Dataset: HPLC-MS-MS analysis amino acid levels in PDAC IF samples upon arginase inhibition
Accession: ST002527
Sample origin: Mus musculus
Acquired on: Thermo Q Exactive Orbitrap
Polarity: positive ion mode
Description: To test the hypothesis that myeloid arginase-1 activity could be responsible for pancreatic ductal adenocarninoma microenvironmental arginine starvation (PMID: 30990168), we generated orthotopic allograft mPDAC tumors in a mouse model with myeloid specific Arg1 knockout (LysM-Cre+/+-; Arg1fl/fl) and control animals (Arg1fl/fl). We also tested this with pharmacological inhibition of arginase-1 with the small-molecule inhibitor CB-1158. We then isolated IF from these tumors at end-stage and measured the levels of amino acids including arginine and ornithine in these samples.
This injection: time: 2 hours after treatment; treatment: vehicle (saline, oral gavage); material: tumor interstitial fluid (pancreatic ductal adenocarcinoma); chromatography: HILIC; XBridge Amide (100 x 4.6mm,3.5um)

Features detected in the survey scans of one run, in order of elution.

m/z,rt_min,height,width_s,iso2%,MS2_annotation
162.1066,8.52,2.1e6,6,-,
285.1274,8.52,9.2e5,9,-,
132.0765,8.54,3.6e8,14,-,
263.1459,8.54,2.1e7,10,1,
133.0798,8.54,1.5e7,13,1,
133.0736,8.54,3.8e6,13,-,
204.1227,8.57,1.2e6,14,-,C9H18NO4+
125.0758,8.61,1.8e7,13,-,
419.2144,8.61,9.6e5,9,-,
120.0654,8.64,1.9e7,14,-,C4H10NO3+
296.0653,8.66,3.0e7,14,6,
280.0915,8.66,2.4e7,13,1,
389.1786,8.66,2.2e7,9,2,
114.0660,8.66,4.5e6,39,-,
76.0756,8.66,2.3e6,4,-,
308.0901,8.66,1.8e6,13,-,
258.1096,8.68,4.8e8,13,1,
316.1624,8.68,6.3e6,10,-,
132.1013,8.68,5.2e6,10,-,C6H14NO2+
172.0667,8.68,2.2e6,13,-,
207.1449,8.68,1.8e6,9,-,
229.1542,8.68,1.3e6,13,-,
326.1072,8.68,1.1e6,10,-,
137.0707,8.71,2.7e6,22,-,
375.1630,8.71,1.4e6,9,-,
184.0730,8.71,8.9e5,13,-,
148.0601,8.73,2.5e8,12,1,glutamic acid; C5H9NO4 [M+H]+
154.0739,8.73,2.0e7,12,-,
104.1068,8.73,9.8e6,20,-,
333.1777,8.73,6.0e6,9,-,
102.0548,8.73,3.1e6,13,-,
136.0636,8.73,2.0e6,10,-,
258.1213,8.73,1.5e6,14,-,
149.0573,8.73,9.5e5,12,-,
118.0609,8.76,1.3e7,14,-,
76.0392,8.78,8.3e6,10,-,
84.0443,8.78,3.3e6,10,-,
171.0761,8.80,3.9e6,14,-,
104.0704,8.80,2.2e6,9,-,
170.0921,8.80,1.9e6,19,-,
